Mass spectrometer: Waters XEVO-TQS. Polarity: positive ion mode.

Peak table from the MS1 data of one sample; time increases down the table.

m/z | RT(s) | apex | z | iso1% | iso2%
190.235 | 523 | 2.7e6 | - | - | -
206.813 | 523 | 2.6e6 | - | - | -
88.851 | 523 | 2.5e6 | - | - | -
226.654 | 524 | 3.3e6 | - | - | -
189.531 | 524 | 2.9e6 | - | - | -
272.674 | 524 | 2.4e6 | - | - | -
89.107 | 524 | 2.3e6 | - | - | -
102.996 | 524 | 2.2e6 | - | - | -
263.009 | 524 | 2.2e6 | - | - | -
143.191 | 524 | 1.9e6 | - | - | -
272.738 | 524 | 1.9e6 | - | - | -
272.802 | 525 | 3.7e6 | - | - | -
140.055 | 525 | 2.4e6 | - | - | -
139.543 | 525 | 2.4e6 | - | - | -
134.807 | 525 | 2.2e6 | - | - | -
75.346 | 526 | 3.2e6 | - | - | -
88.659 | 526 | 3.0e6 | - | - | -
217.181 | 526 | 2.7e6 | - | - | -
139.991 | 526 | 2.1e6 | - | - | -
125.014 | 526 | 2.0e6 | - | - | -
288.419 | 527 | 3.1e6 | - | - | -
142.935 | 527 | 2.9e6 | - | - | -
138.327 | 527 | 2.6e6 | - | - | -
124.630 | 527 | 2.5e6 | - | - | -
195.100 | 527 | 2.4e6 | - | - | -
282.915 | 527 | 2.0e6 | - | - | -
256.545 | 528 | 3.3e6 | - | - | -
172.826 | 528 | 3.2e6 | - | - | -
288.611 | 528 | 3.1e6 | - | - | -
279.330 | 528 | 2.8e6 | - | - | -
177.818 | 528 | 2.7e6 | - | - | -
139.927 | 528 | 2.3e6 | - | - | -
127.830 | 528 | 1.8e6 | - | - | -
189.723 | 529 | 3.4e6 | - | - | -
272.866 | 529 | 2.7e6 | - | - | -
288.675 | 529 | 2.7e6 | - | - | -
142.679 | 529 | 2.6e6 | - | - | -
125.142 | 529 | 2.5e6 | - | - | -
116.501 | 529 | 2.3e6 | - | - | -
120.278 | 529 | 2.2e6 | - | - | -
216.413 | 529 | 2.2e6 | - | - | -
229.022 | 529 | 2.0e6 | - | - | -
161.497 | 529 | 1.9e6 | - | - | -
173.402 | 530 | 3.6e6 | - | - | -
189.851 | 530 | 3.4e6 | - | - | -
116.693 | 530 | 3.4e6 | - | - | -
191.707 | 530 | 2.5e6 | - | - | -
119.446 | 530 | 2.4e6 | - | - | -
88.915 | 530 | 2.4e6 | - | - | -
133.143 | 530 | 2.3e6 | - | - | -
130.070 | 530 | 2.1e6 | - | - | -
191.451 | 530 | 2.1e6 | - | - | -
172.634 | 531 | 3.6e6 | - | - | -
131.991 | 531 | 2.9e6 | - | - | -
227.294 | 531 | 2.8e6 | - | - | -
142.807 | 531 | 2.5e6 | - | - | -
117.077 | 531 | 2.5e6 | - | - | -
289.059 | 531 | 2.3e6 | - | - | -
127.958 | 531 | 2.3e6 | - | - | -
132.631 | 531 | 2.2e6 | - | - | -
178.010 | 531 | 1.9e6 | - | - | -
173.466 | 532 | 3.7e6 | - | - | -
121.814 | 532 | 3.1e6 | - | - | -
164.697 | 532 | 1.9e6 | - | - | -
134.871 | 533 | 3.1e6 | - | - | -
257.057 | 533 | 2.7e6 | - | - | -
207.069 | 533 | 2.5e6 | - | - | -
272.930 | 533 | 2.3e6 | - | - | -
184.155 | 533 | 2.2e6 | - | - | -
127.894 | 533 | 2.0e6 | - | - | -
147.992 | 533 | 1.7e6 | - | - | -
129.750 | 534 | 3.6e6 | - | - | -
142.871 | 534 | 3.4e6 | - | - | -
173.338 | 534 | 2.7e6 | - | - | -
194.716 | 534 | 2.5e6 | - | - | -
147.864 | 534 | 2.3e6 | - | - | -
272.738 | 534 | 2.2e6 | - | - | -
143.191 | 534 | 1.9e6 | - | - | -
103.124 | 534 | 1.8e6 | - | - | -
143.063 | 535 | 3.1e6 | - | - | -
142.999 | 535 | 2.9e6 | - | - | -
147.800 | 535 | 2.1e6 | - | - | -
135.127 | 535 | 1.9e6 | - | - | -
137.815 | 536 | 2.8e6 | - | - | -
142.743 | 536 | 2.8e6 | - | - | -
138.007 | 536 | 2.6e6 | - | - | -
124.886 | 536 | 2.6e6 | - | - | -
134.615 | 536 | 2.3e6 | - | - | -
139.479 | 536 | 2.1e6 | - | - | -
111.125 | 536 | 2.0e6 | - | - | -
139.159 | 536 | 2.0e6 | - | - | -
162.137 | 536 | 1.8e6 | - | - | -
288.867 | 537 | 3.0e6 | - | - | -
130.134 | 537 | 3.0e6 | - | - | -
189.467 | 537 | 2.5e6 | - | - | -
162.009 | 537 | 2.1e6 | - | - | -
175.706 | 538 | 3.8e6 | - | - | -
124.950 | 538 | 3.2e6 | - | - | -
139.671 | 538 | 2.9e6 | - | - | -
138.071 | 538 | 2.8e6 | - | - | -
184.027 | 538 | 2.3e6 | - | - | -
175.450 | 538 | 2.3e6 | - | - | -
274.658 | 538 | 1.9e6 | - | - | -
134.743 | 539 | 2.7e6 | - | - | -
88.787 | 539 | 2.7e6 | - | - | -
189.979 | 540 | 3.7e6 | - | - | -
206.685 | 540 | 3.1e6 | - | - | -
138.199 | 540 | 2.7e6 | - | - | -
164.377 | 540 | 2.4e6 | - | - | -
111.061 | 540 | 2.0e6 | - | - | -
272.674 | 540 | 1.9e6 | - | - | -
189.659 | 541 | 3.3e6 | - | - | -
150.296 | 541 | 2.5e6 | - | - | -
102.740 | 541 | 2.2e6 | - | - | -
194.844 | 541 | 1.9e6 | - | - | -
124.758 | 542 | 3.2e6 | - | - | -
178.842 | 542 | 2.4e6 | - | - | -
137.559 | 542 | 2.2e6 | - | - | -
192.219 | 543 | 2.6e6 | - | - | -
256.353 | 543 | 2.3e6 | - | - | -
174.298 | 543 | 2.1e6 | - | - | -
288.867 | 544 | 2.5e6 | - | - | -
129.814 | 544 | 2.3e6 | - | - | -
131.991 | 545 | 3.4e6 | - | - | -
161.881 | 545 | 2.9e6 | - | - | -
137.815 | 545 | 2.7e6 | - | - | -
124.822 | 545 | 2.4e6 | - | - | -
138.007 | 545 | 2.4e6 | - | - | -
178.074 | 545 | 2.3e6 | - | - | -
137.623 | 545 | 2.2e6 | - | - | -
131.607 | 545 | 2.0e6 | - | - | -
162.073 | 545 | 1.9e6 | - | - | -
147.672 | 545 | 1.9e6 | - | - | -
147.544 | 546 | 2.4e6 | - | - | -
189.403 | 546 | 2.3e6 | - | - | -
228.766 | 546 | 2.2e6 | - | - | -
178.138 | 546 | 2.1e6 | - | - | -
207.133 | 546 | 2.1e6 | - | - | -
173.274 | 546 | 2.0e6 | - | - | -
191.515 | 547 | 3.7e6 | - | - | -
121.878 | 547 | 2.9e6 | - | - | -
121.558 | 547 | 2.3e6 | - | - | -
177.818 | 547 | 2.2e6 | - | - | -
171.034 | 547 | 2.0e6 | - | - | -
181.275 | 547 | 1.9e6 | - | - | -
217.885 | 547 | 1.7e6 | - | - | -
172.954 | 548 | 3.0e6 | - | - | -
122.262 | 548 | 2.4e6 | - | - | -
116.437 | 548 | 2.2e6 | - | - | -
139.415 | 548 | 2.2e6 | - | - | -
202.588 | 548 | 2.1e6 | - | - | -
189.787 | 549 | 3.5e6 | - | - | -
161.817 | 549 | 3.4e6 | - | - | -
133.207 | 549 | 2.8e6 | - | - | -
202.716 | 549 | 1.9e6 | - | - | -
110.997 | 550 | 2.0e6 | - | - | -
217.821 | 550 | 1.8e6 | - | - | -
195.100 | 551 | 2.4e6 | - | - | -
289.059 | 551 | 1.8e6 | - | - | -
177.562 | 551 | 1.7e6 | - | - | -
202.908 | 552 | 3.0e6 | - | - | -
256.801 | 552 | 2.7e6 | - | - | -
120.278 | 552 | 2.5e6 | - | - | -
161.753 | 552 | 2.3e6 | - | - | -
130.070 | 552 | 2.2e6 | - | - | -
189.531 | 552 | 2.0e6 | - | - | -
282.851 | 552 | 2.0e6 | - | - | -
203.100 | 552 | 1.9e6 | - | - | -
131.671 | 552 | 1.6e6 | - | - | -
133.143 | 553 | 2.7e6 | - | - | -
172.762 | 553 | 2.6e6 | - | - | -
256.993 | 553 | 2.3e6 | - | - | -
147.928 | 553 | 2.3e6 | - | - | -
131.927 | 553 | 2.3e6 | - | - | -
206.877 | 553 | 2.2e6 | - | - | -
183.707 | 553 | 2.0e6 | - | - | -
315.621 | 553 | 1.9e6 | - | - | -
142.807 | 553 | 1.6e6 | - | - | -
89.043 | 554 | 2.8e6 | - | - | -
172.890 | 554 | 2.8e6 | - | - | -
148.312 | 554 | 2.5e6 | - | - | -
130.198 | 554 | 2.3e6 | - | - | -
110.933 | 554 | 2.1e6 | - | - | -
183.771 | 554 | 2.0e6 | - | - | -
195.036 | 555 | 2.5e6 | - | - | -
134.487 | 555 | 2.3e6 | - | - | -
135.063 | 555 | 2.2e6 | - | - | -
88.851 | 555 | 2.1e6 | - | - | -
226.910 | 556 | 3.6e6 | - | - | -
189.595 | 556 | 2.9e6 | - | - | -
189.403 | 556 | 2.9e6 | - | - | -
143.127 | 556 | 2.3e6 | - | - | -
172.826 | 556 | 2.3e6 | - | - | -
129.814 | 556 | 2.2e6 | - | - | -
217.309 | 556 | 1.9e6 | - | - | -
228.894 | 556 | 1.4e6 | - | - | -
175.770 | 557 | 2.8e6 | - | - | -
88.915 | 557 | 2.6e6 | - | - | -
189.467 | 557 | 2.3e6 | - | - | -
257.121 | 557 | 1.9e6 | - | - | -
147.736 | 557 | 1.9e6 | - | - | -
138.263 | 557 | 1.9e6 | - | - | -
88.787 | 557 | 1.7e6 | - | - | -
121.686 | 558 | 3.6e6 | - | - | -
173.274 | 558 | 2.8e6 | - | - | -
176.154 | 558 | 2.1e6 | - | - | -
194.908 | 558 | 2.0e6 | - | - | -
147.800 | 558 | 2.0e6 | - | - | -
177.690 | 558 | 1.8e6 | - | - | -
202.524 | 558 | 1.8e6 | - | - | -
88.723 | 559 | 3.1e6 | - | - | -
256.865 | 559 | 2.4e6 | - | - | -
163.417 | 559 | 2.4e6 | - | - | -
226.718 | 559 | 2.3e6 | - | - | -
159.833 | 559 | 2.3e6 | - | - | -
195.164 | 559 | 2.3e6 | - | - | -
178.010 | 559 | 2.2e6 | - | - | -
207.069 | 559 | 2.2e6 | - | - | -
120.406 | 559 | 2.2e6 | - | - | -
202.780 | 560 | 2.1e6 | - | - | -
142.487 | 560 | 1.8e6 | - | - | -
142.615 | 561 | 2.6e6 | - | - | -
161.817 | 561 | 1.9e6 | - | - | -
132.375 | 561 | 1.6e6 | - | - | -
163.737 | 562 | 2.9e6 | - | - | -
142.743 | 562 | 2.6e6 | - | - | -
162.009 | 562 | 2.2e6 | - | - | -
257.057 | 562 | 2.2e6 | - | - | -
228.574 | 562 | 1.8e6 | - | - | -
117.205 | 563 | 2.6e6 | - | - | -
129.750 | 563 | 2.0e6 | - | - | -
129.686 | 563 | 1.8e6 | - | - | -
202.716 | 564 | 2.9e6 | - | - | -
176.346 | 564 | 2.8e6 | - | - | -
124.694 | 564 | 2.8e6 | - | - | -
203.164 | 564 | 2.3e6 | - | - | -
161.625 | 564 | 2.0e6 | - | - | -
148.056 | 564 | 1.7e6 | - | - | -
234.719 | 564 | 1.5e6 | - | - | -
173.402 | 565 | 3.2e6 | - | - | -
88.595 | 565 | 2.0e6 | - | - | -
142.807 | 565 | 2.0e6 | - | - | -
194.716 | 565 | 1.9e6 | - | - | -
142.935 | 566 | 2.9e6 | - | - | -
130.134 | 566 | 2.4e6 | - | - | -
194.972 | 566 | 2.3e6 | - | - | -
138.455 | 567 | 3.1e6 | - | - | -
75.346 | 567 | 2.2e6 | - | - | -
288.547 | 567 | 1.9e6 | - | - | -
140.119 | 567 | 1.8e6 | - | - | -
163.417 | 568 | 3.6e6 | - | - | -
217.181 | 568 | 3.3e6 | - | - | -
288.867 | 568 | 2.3e6 | - | - | -
202.844 | 568 | 2.3e6 | - | - | -
177.882 | 568 | 2.2e6 | - | - | -
256.481 | 568 | 2.1e6 | - | - | -
159.513 | 568 | 1.9e6 | - | - | -
139.351 | 568 | 1.8e6 | - | - | -
143.127 | 569 | 2.9e6 | - | - | -
131.735 | 569 | 2.9e6 | - | - | -
143.063 | 569 | 2.7e6 | - | - | -
218.397 | 569 | 2.7e6 | - | - | -
129.942 | 569 | 1.9e6 | - | - | -
147.928 | 570 | 3.1e6 | - | - | -
192.219 | 570 | 2.6e6 | - | - | -
159.321 | 570 | 2.4e6 | - | - | -
227.294 | 570 | 2.4e6 | - | - | -
131.799 | 570 | 2.3e6 | - | - | -
88.659 | 570 | 2.1e6 | - | - | -
130.262 | 570 | 1.9e6 | - | - | -
125.078 | 570 | 1.9e6 | - | - | -
159.641 | 570 | 1.9e6 | - | - | -
147.800 | 571 | 3.0e6 | - | - | -
162.137 | 571 | 2.3e6 | - | - | -
174.298 | 571 | 2.2e6 | - | - | -
189.531 | 572 | 2.8e6 | - | - | -
159.385 | 572 | 2.4e6 | - | - | -
121.622 | 572 | 1.8e6 | - | - | -
120.470 | 572 | 1.5e6 | - | - | -
177.690 | 573 | 2.4e6 | - | - | -
161.689 | 573 | 2.1e6 | - | - | -
117.269 | 573 | 1.9e6 | - | - | -
147.864 | 573 | 1.6e6 | - | - | -
162.009 | 574 | 1.9e6 | - | - | -
217.565 | 574 | 1.5e6 | - | - | -
164.185 | 575 | 2.5e6 | - | - | -
164.249 | 575 | 2.3e6 | - | - | -
227.102 | 575 | 2.3e6 | - | - | -
161.753 | 575 | 2.0e6 | - | - | -
139.863 | 575 | 1.9e6 | - | - | -
132.119 | 576 | 3.2e6 | - | - | -
216.605 | 576 | 2.6e6 | - | - | -
218.397 | 576 | 2.5e6 | - | - | -
257.121 | 576 | 1.9e6 | - | - | -
192.667 | 576 | 1.6e6 | - | - | -
238.815 | 576 | 1.6e6 | - | - | -
256.417 | 577 | 2.7e6 | - | - | -
120.534 | 577 | 2.6e6 | - | - | -
181.211 | 577 | 2.5e6 | - | - | -
183.899 | 577 | 2.5e6 | - | - | -
194.908 | 577 | 2.0e6 | - | - | -
228.894 | 577 | 1.9e6 | - | - | -
178.842 | 577 | 1.9e6 | - | - | -
163.545 | 578 | 3.2e6 | - | - | -
174.234 | 578 | 3.0e6 | - | - | -
192.219 | 578 | 2.7e6 | - | - | -
202.652 | 578 | 2.4e6 | - | - | -
177.370 | 578 | 2.2e6 | - | - | -
88.467 | 578 | 1.9e6 | - | - | -
164.313 | 578 | 1.6e6 | - | - | -
121.174 | 579 | 2.9e6 | - | - | -
161.369 | 579 | 2.9e6 | - | - | -
172.826 | 579 | 2.5e6 | - | - | -
279.330 | 579 | 2.5e6 | - | - | -
226.654 | 579 | 2.2e6 | - | - | -
138.391 | 579 | 2.1e6 | - | - | -
175.450 | 579 | 2.1e6 | - | - | -
217.821 | 579 | 1.9e6 | - | - | -
194.972 | 579 | 1.7e6 | - | - | -
120.278 | 580 | 2.4e6 | - | - | -
131.927 | 580 | 2.3e6 | - | - | -
161.881 | 580 | 2.1e6 | - | - | -
162.201 | 581 | 1.9e6 | - | - | -
137.751 | 582 | 3.3e6 | - | - | -
202.716 | 582 | 2.8e6 | - | - | -
288.995 | 582 | 2.2e6 | - | - | -
194.524 | 582 | 2.1e6 | - | - | -
133.271 | 582 | 1.6e6 | - | - | -
130.006 | 582 | 1.6e6 | - | - | -
134.487 | 583 | 2.5e6 | - | - | -
164.057 | 583 | 2.0e6 | - | - | -
139.863 | 583 | 2.0e6 | - | - | -
177.818 | 583 | 1.9e6 | - | - | -
203.228 | 583 | 1.8e6 | - | - | -
238.687 | 583 | 1.3e6 | - | - | -
138.071 | 584 | 2.3e6 | - | - | -
177.946 | 584 | 2.1e6 | - | - | -
226.590 | 584 | 1.9e6 | - | - | -
178.650 | 584 | 1.8e6 | - | - | -
179.098 | 584 | 1.7e6 | - | - | -
192.731 | 584 | 1.7e6 | - | - | -
274.594 | 584 | 1.5e6 | - | - | -
139.543 | 585 | 2.2e6 | - | - | -
218.013 | 585 | 2.2e6 | - | - | -
227.230 | 585 | 2.0e6 | - | - | -
226.910 | 585 | 1.9e6 | - | - | -
257.057 | 585 | 1.9e6 | - | - | -
142.487 | 585 | 1.8e6 | - | - | -
206.749 | 585 | 1.8e6 | - | - | -
88.723 | 585 | 1.7e6 | - | - | -
130.134 | 586 | 2.1e6 | - | - | -
183.835 | 586 | 2.0e6 | - | - | -
137.495 | 587 | 2.5e6 | - | - | -
131.735 | 587 | 1.8e6 | - | - | -
218.205 | 587 | 1.7e6 | - | - | -
217.181 | 588 | 2.9e6 | - | - | -
178.074 | 588 | 1.9e6 | - | - | -
183.963 | 588 | 1.7e6 | - | - | -
133.207 | 588 | 1.7e6 | - | - | -
110.677 | 589 | 2.6e6 | - | - | -
138.263 | 589 | 2.1e6 | - | - | -
143.191 | 589 | 1.9e6 | - | - | -
139.735 | 589 | 1.8e6 | - | - | -
131.991 | 589 | 1.7e6 | - | - | -
159.769 | 589 | 1.6e6 | - | - | -
131.799 | 590 | 2.0e6 | - | - | -
115.925 | 590 | 1.8e6 | - | - | -
161.369 | 590 | 1.8e6 | - | - | -
75.346 | 590 | 1.6e6 | - | - | -
288.483 | 590 | 1.4e6 | - | - | -
142.551 | 591 | 1.6e6 | - | - | -
133.975 | 591 | 1.6e6 | - | - | -
288.675 | 593 | 1.5e6 | - | - | -
256.481 | 594 | 2.4e6 | - | - | -
178.906 | 594 | 2.0e6 | - | - | -
138.327 | 594 | 1.6e6 | - | - | -
111.061 | 595 | 2.2e6 | - | - | -
227.166 | 596 | 2.1e6 | - | - | -
